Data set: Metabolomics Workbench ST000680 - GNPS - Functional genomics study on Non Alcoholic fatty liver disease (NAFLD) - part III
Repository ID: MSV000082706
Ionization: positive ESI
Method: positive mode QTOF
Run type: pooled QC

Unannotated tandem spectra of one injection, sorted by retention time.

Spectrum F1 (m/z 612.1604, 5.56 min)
(207.0253;6)
(207.0410;6)
(223.0688;2)
(266.9929;2)
(281.0524;56)
(297.0901;26)
(355.0733;71)
(355.0995;5)
(371.0995;13)
(595.1505;10)
(612.1605;100)

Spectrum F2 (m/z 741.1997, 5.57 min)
(184.0760;22)
(281.0451;6)
(281.0532;23)
(429.0901;7)
(503.0967;12)
(503.1109;8)
(558.4766;38)
(558.5043;21)
(569.4395;9)
(682.4421;42)
(682.4733;100)
(682.5144;9)
(709.5558;19)
(730.4941;7)
(730.5416;68)

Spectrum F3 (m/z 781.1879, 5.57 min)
(184.0723;17)
(185.0822;2)
(282.0481;1)
(283.0445;2)
(343.0096;3)
(357.0629;3)
(372.1008;1)
(373.1056;4)
(374.1082;2)
(375.1052;3)
(376.1028;1)
(431.1061;1)
(449.1189;3)
(507.1101;1)
(730.1653;1)
(746.1808;2)
(746.1974;1)
(781.1972;100)

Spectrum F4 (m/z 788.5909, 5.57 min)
(184.0723;12)
(730.5370;100)
(788.5884;26)

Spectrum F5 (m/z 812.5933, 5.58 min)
(184.0735;12)
(627.5312;3)
(752.5117;5)
(754.5294;100)
(754.6010;3)
(794.5894;7)
(794.6196;4)
(812.5908;45)

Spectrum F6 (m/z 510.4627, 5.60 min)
(59.0623;15)
(193.1972;2)
(469.3260;20)
(469.3702;7)
(493.4247;5)
(493.4678;2)
(493.4810;5)
(510.4643;100)

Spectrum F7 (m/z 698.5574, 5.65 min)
(119.0838;6)
(250.2568;10)
(262.2532;38)
(264.2668;3)
(280.2546;6)
(442.3063;3)
(500.4821;25)
(502.4917;5)
(518.4893;53)
(536.5107;16)
(599.5403;7)
(653.4266;7)
(663.4932;5)
(680.4989;5)
(680.5533;100)
(681.4694;4)

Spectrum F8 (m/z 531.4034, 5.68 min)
(71.0841;3)
(85.1004;2)
(104.9993;10)
(273.1980;3)
(345.2115;18)
(531.4040;100)

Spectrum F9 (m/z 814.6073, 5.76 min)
(184.0727;10)
(756.5516;100)
(814.6006;29)

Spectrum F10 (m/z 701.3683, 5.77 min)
(124.9998;4)
(184.0719;100)
(683.5403;7)
(683.5735;7)

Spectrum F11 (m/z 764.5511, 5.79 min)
(184.0733;14)
(542.4890;4)
(543.5054;2)
(579.5251;3)
(579.5556;2)
(623.4880;2)
(666.4775;5)
(667.4753;4)
(703.5764;2)
(705.5768;6)
(706.5844;28)
(725.5519;5)
(725.5775;3)
(726.5630;13)
(727.5558;4)
(734.5434;2)
(743.4543;3)
(764.5575;100)

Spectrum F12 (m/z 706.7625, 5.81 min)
(125.0005;2)
(184.0734;100)
(185.0761;48)
(186.0780;36)
(187.0810;5)
(688.5742;5)
(704.3317;3)

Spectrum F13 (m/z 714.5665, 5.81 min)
(184.0729;29)
(520.4990;2)
(542.4836;16)
(573.4949;18)
(666.4701;15)
(666.4981;5)
(666.5111;5)
(703.5705;100)

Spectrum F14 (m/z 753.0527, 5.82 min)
(146.9813;4)
(184.0775;25)
(542.4872;26)
(666.4797;14)
(666.5062;11)
(703.5672;35)
(703.5895;28)
(704.5779;6)
(706.5480;4)
(725.5472;100)
(726.5813;6)
(743.4733;8)
(753.0488;13)

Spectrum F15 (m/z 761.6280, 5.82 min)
(184.0732;22)
(703.5740;100)
(761.6196;21)

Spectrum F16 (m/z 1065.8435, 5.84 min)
(184.0738;9)
(542.4950;2)
(666.4778;9)
(703.5726;100)
(725.5540;59)
(782.5703;2)
(1065.8462;36)

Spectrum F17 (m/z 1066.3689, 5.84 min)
(184.0722;23)
(666.4862;16)
(667.4930;7)
(703.5677;100)
(704.5762;38)
(704.6093;5)
(725.5538;64)
(726.5633;37)

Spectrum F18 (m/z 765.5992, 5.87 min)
(184.0721;16)
(185.0761;3)
(543.4942;2)
(580.5348;3)
(621.4825;3)
(622.4944;3)
(624.5043;7)
(666.4790;6)
(667.4889;4)
(703.5797;2)
(706.5353;12)
(707.5374;100)
(725.5545;22)
(726.5530;17)
(734.5397;2)
(745.4703;2)
(756.5508;3)

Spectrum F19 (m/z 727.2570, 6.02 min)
(146.9776;5)
(522.5356;14)
(543.5084;4)
(544.5034;45)
(667.4912;8)
(668.4931;100)
(725.5640;7)

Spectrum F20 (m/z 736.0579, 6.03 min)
(184.0706;100)
(185.0761;42)
(186.0779;38)
(503.5166;5)
(552.5234;8)
(552.5516;5)
(706.5106;6)
(732.5563;4)
(732.5800;14)
(734.5488;6)
(736.0626;66)

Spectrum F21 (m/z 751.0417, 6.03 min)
(392.2821;9)
(568.5021;79)
(568.5336;6)
(692.4520;11)
(692.4827;20)
(692.5050;100)
(751.0506;63)

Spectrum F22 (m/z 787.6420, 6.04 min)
(184.0742;27)
(478.3401;4)
(528.5107;2)
(668.5236;3)
(727.5455;7)
(727.6005;2)
(728.4555;4)
(728.5001;3)
(729.5834;100)
(787.6358;15)

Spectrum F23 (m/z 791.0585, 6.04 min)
(184.0722;15)
(369.3514;37)
(404.3868;15)
(732.5516;100)
(733.5385;5)
(733.5659;6)
(752.5657;5)

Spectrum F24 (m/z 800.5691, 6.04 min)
(184.0749;12)
(742.5865;6)
(793.5973;4)
(800.5737;100)

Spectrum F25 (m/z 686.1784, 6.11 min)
(207.0329;5)
(223.0650;12)
(265.0163;2)
(267.0020;6)
(281.0493;24)
(297.0818;13)
(341.0183;7)
(355.0702;66)
(371.1004;39)
(373.0815;4)
(429.0829;12)
(447.0927;2)
(669.1609;2)
(686.1818;100)

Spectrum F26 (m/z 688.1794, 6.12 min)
(223.0653;9)
(224.0636;4)
(225.0595;4)
(281.0499;9)
(282.0507;6)
(283.0497;11)
(297.0802;5)
(341.0282;3)
(355.0687;20)
(356.0673;16)
(357.0674;22)
(371.0987;15)
(372.0988;5)
(372.1153;4)
(373.0956;19)
(375.0679;4)
(431.0943;11)
(688.1807;100)

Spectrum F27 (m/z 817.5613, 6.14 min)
(184.0734;12)
(758.5684;10)
(759.5710;100)
(806.5663;4)

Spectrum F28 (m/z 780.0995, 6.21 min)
(184.0722;60)
(185.0780;8)
(575.5132;3)
(597.4816;16)
(721.4594;9)
(721.4944;7)
(758.5662;73)
(759.5699;100)
(760.5756;46)

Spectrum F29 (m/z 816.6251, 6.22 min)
(184.0727;12)
(758.5657;100)
(816.6160;22)

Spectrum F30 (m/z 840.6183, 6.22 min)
(184.0723;11)
(782.5663;100)
(840.6140;26)
